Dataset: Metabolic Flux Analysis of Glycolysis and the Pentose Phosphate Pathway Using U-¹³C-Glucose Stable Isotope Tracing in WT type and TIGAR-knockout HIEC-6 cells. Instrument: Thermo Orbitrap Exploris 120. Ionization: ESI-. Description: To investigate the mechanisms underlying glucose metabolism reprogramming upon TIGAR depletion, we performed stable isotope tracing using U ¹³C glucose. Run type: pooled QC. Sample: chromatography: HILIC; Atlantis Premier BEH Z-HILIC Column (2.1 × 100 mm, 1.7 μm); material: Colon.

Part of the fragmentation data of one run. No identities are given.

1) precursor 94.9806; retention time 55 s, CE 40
50.0038 (150), 53.9933 (103), 76.9700 (999), 77.0146 (316), 94.9806 (930)

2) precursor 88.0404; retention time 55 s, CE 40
54.9763 (140), 73.4648 (141), 88.0404 (999)

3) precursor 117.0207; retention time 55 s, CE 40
99.9259 (999), 117.0209 (117)

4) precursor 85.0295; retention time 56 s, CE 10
57.9934 (128), 85.0295 (999)

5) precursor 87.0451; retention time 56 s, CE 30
87.0090 (157), 87.0452 (999)

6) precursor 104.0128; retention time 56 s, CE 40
92.4364 (52), 95.2085 (47), 104.0128 (999)

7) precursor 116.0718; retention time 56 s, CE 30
99.9259 (999), 107.8962 (35), 116.0716 (426)

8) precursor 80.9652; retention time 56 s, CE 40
55.1842 (43), 57.6001 (37), 64.4708 (40), 80.9652 (999)

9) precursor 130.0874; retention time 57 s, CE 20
79.0242 (37), 130.0873 (999)

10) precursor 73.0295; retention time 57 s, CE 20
68.5950 (999)

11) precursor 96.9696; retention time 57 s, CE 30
67.0674 (220), 78.0244 (237), 78.9592 (999), 96.9697 (782)

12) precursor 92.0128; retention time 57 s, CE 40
65.0146 (923), 66.0100 (999)
